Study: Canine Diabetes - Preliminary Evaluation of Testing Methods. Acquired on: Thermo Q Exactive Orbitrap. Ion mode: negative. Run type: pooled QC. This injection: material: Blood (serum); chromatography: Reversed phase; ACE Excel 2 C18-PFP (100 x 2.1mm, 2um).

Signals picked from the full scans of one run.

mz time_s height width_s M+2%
376.070 653 6.9e4 2 32
157.064 653 5.9e4 2 -
199.097 653 1.9e5 2 -
187.134 654 1.4e5 3 -
89.024 655 1.4e5 131 -
88.988 655 2.0e5 3 -
309.171 655 9.1e4 2 -
459.192 656 6.8e4 2 -
397.223 657 3.0e5 2 -
387.192 657 6.0e4 2 30
129.976 657 2.2e5 84 -
365.210 657 1.8e5 2 29
556.325 657 1.5e5 2 -
443.156 658 5.8e4 4 -
199.098 658 1.0e5 2 -
493.244 658 6.1e4 2 -
397.204 659 3.6e5 4 6
88.988 659 2.1e5 7 -
445.244 659 6.5e4 2 -
251.126 659 1.4e5 2 -
395.169 659 7.2e4 2 -
197.963 660 1.1e5 84 -
146.966 660 1.6e5 63 -
307.080 661 3.0e5 2 3
261.074 661 1.6e5 2 -
323.045 661 8.9e4 2 -
329.062 661 8.7e4 2 -
195.103 661 7.1e4 2 -
297.051 661 5.8e4 2 -
539.250 661 5.5e4 2 -
446.291 661 1.9e5 2 -
437.161 661 1.6e5 6 -
114.990 662 6.9e4 257 -
449.276 664 3.9e5 4 -
528.263 664 8.5e4 12 -
439.247 664 1.6e5 4 -
441.244 664 5.8e4 4 -
397.221 664 4.6e5 2 -
365.210 664 2.1e5 2 30
459.191 664 7.3e4 2 -
465.208 664 7.0e4 2 -
387.192 664 6.6e4 2 35
341.197 664 1.4e5 2 -
450.279 665 9.0e4 4 -
201.150 665 6.5e4 2 -
403.270 665 6.3e4 4 -
316.948 665 6.0e4 84 -
395.168 666 1.1e5 5 -
88.988 666 1.8e5 10 -
179.071 667 1.9e5 3 -
180.079 667 1.1e5 4 -
265.144 667 1.0e5 2 -
427.216 668 7.1e4 5 -
381.155 668 8.3e4 3 -
307.130 668 1.3e5 2 -
453.286 669 1.2e5 2 -
407.280 669 8.7e4 2 -
191.071 669 5.5e4 2 -
239.060 670 2.0e5 3 -
288.145 671 1.2e5 2 -
214.072 671 6.3e4 2 -
417.213 671 5.8e4 2 -
237.074 672 1.3e5 3 -
125.097 672 8.2e4 3 -
211.134 673 7.3e4 2 -
185.118 673 1.6e5 8 -
437.055 673 6.9e4 4 -
355.174 674 9.2e4 2 -
315.181 676 2.2e5 3 -
253.144 676 1.4e5 3 -
88.988 676 2.2e5 6 -
227.129 677 3.6e5 2 -
251.129 677 6.4e4 2 -
214.072 677 8.1e4 2 -
199.098 677 7.1e4 4 -
395.168 677 6.9e4 2 -
171.067 677 6.6e4 3 -
280.168 677 5.9e4 14 -
288.145 678 1.0e5 2 -
516.294 678 1.3e5 2 -
187.134 679 4.7e5 2 -
196.134 680 8.1e4 2 -
190.948 680 5.8e4 3 -
290.197 680 1.5e5 15 -
188.952 680 9.0e4 4 -
481.242 680 6.6e4 2 -
287.186 680 2.0e5 2 -
92.025 680 2.0e5 81 -
119.947 682 1.6e5 84 -
409.184 683 1.2e5 3 -
330.237 683 6.2e4 3 -
121.944 684 5.7e4 41 -
287.186 684 1.6e5 2 -
327.181 684 1.1e5 2 -
172.868 685 6.5e4 16 -
394.082 685 3.9e5 2 -
400.099 685 3.8e5 2 -
221.082 685 2.0e5 2 -
91.055 685 1.9e5 2 -
116.025 685 1.2e5 132 -
